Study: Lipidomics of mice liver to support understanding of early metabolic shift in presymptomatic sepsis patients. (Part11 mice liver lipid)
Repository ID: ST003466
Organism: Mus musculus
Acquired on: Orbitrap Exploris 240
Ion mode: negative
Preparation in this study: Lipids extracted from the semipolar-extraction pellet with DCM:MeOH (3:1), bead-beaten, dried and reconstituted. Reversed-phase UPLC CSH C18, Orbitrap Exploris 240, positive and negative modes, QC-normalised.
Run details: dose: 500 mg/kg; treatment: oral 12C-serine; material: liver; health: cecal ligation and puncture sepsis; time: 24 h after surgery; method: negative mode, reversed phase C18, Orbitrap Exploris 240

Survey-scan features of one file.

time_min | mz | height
8.17 | 1452.005 | 3.2e5
8.18 | 912.452 | 8.2e5
8.18 | 848.487 | 4.0e5
8.19 | 828.575 | 8.2e6
8.19 | 790.557 | 4.4e5
8.20 | 850.482 | 7.6e5
8.20 | 896.562 | 7.1e5
8.20 | 958.533 | 3.6e5
8.20 | 980.440 | 3.0e5
8.21 | 913.456 | 4.2e5
8.26 | 746.512 | 1.4e6
8.29 | 568.494 | 4.3e5
8.29 | 636.482 | 3.7e5
8.32 | 899.565 | 3.6e5
8.39 | 776.523 | 1.1e6
8.41 | 817.579 | 3.9e5
8.42 | 740.523 | 3.0e7
8.42 | 840.575 | 9.7e5
8.42 | 938.468 | 7.9e5
8.42 | 790.537 | 6.3e5
8.42 | 1482.054 | 4.1e5
8.43 | 808.510 | 2.5e6
8.43 | 870.481 | 1.5e6
8.43 | 1006.455 | 3.2e5
8.44 | 816.575 | 8.2e5
8.44 | 876.498 | 6.6e5
8.44 | 838.491 | 3.9e5
8.44 | 798.481 | 3.8e5
8.44 | 902.497 | 3.2e5
8.47 | 772.528 | 4.1e5
8.51 | 219.845 | 5.0e5
8.52 | 221.842 | 3.5e5
8.61 | 812.581 | 3.2e5
8.64 | 304.914 | 6.9e5
8.66 | 764.523 | 1.7e6
8.68 | 242.943 | 3.6e5
8.77 | 816.575 | 1.8e6
8.78 | 766.537 | 6.9e5
8.81 | 838.596 | 2.9e5
8.92 | 722.512 | 2.6e6
8.93 | 854.591 | 5.7e5
8.98 | 775.597 | 8.0e5
8.98 | 1076.537 | 4.4e5
9.00 | 878.591 | 1.3e7
9.00 | 946.578 | 1.5e6
9.00 | 1008.549 | 8.4e5
9.00 | 868.562 | 4.7e5
9.01 | 1014.565 | 3.9e5
9.03 | 256.955 | 1.6e6
9.06 | 752.523 | 1.9e6
9.07 | 748.528 | 7.8e5
9.09 | 766.539 | 8.7e5
9.11 | 778.560 | 3.6e6
9.11 | 846.547 | 4.5e5
9.11 | 749.532 | 3.9e5
9.11 | 904.606 | 3.2e5
9.27 | 341.049 | 4.4e5
9.30 | 790.539 | 3.8e5
9.32 | 854.591 | 3.7e5
9.36 | 206.973 | 1.2e7
9.36 | 249.978 | 1.1e7
9.36 | 235.926 | 7.0e6
9.36 | 239.949 | 6.8e6
9.36 | 225.897 | 4.7e6
9.36 | 802.560 | 3.4e6
9.36 | 215.869 | 2.5e6
9.36 | 205.988 | 2.2e6
9.36 | 241.946 | 2.2e6
9.36 | 221.025 | 2.0e6
9.36 | 231.932 | 1.9e6
9.36 | 217.866 | 1.6e6
9.36 | 229.921 | 1.5e6
9.36 | 740.523 | 1.2e6
9.36 | 714.507 | 9.0e5
9.36 | 231.918 | 8.4e5
9.36 | 828.575 | 6.7e5
9.36 | 247.983 | 6.5e5
9.36 | 204.940 | 6.2e5
9.36 | 313.968 | 5.3e5
9.36 | 764.523 | 4.6e5
9.36 | 207.837 | 4.4e5
9.36 | 205.840 | 4.1e5
9.36 | 991.509 | 3.6e5
9.36 | 512.166 | 3.5e5
9.36 | 626.252 | 3.3e5
9.36 | 1009.549 | 3.1e5
9.36 | 522.195 | 3.0e5
9.36 | 722.512 | 2.9e5
9.39 | 862.534 | 4.4e5
9.39 | 804.477 | 2.9e5
9.42 | 872.563 | 3.6e6
9.42 | 934.533 | 1.9e6
9.42 | 1002.520 | 9.8e5
9.42 | 202.079 | 9.0e5
9.42 | 1070.508 | 3.8e5
9.43 | 804.575 | 3.9e7
9.43 | 794.547 | 1.1e6
9.43 | 940.549 | 8.4e5
9.43 | 728.523 | 8.2e5
9.43 | 856.538 | 6.3e5
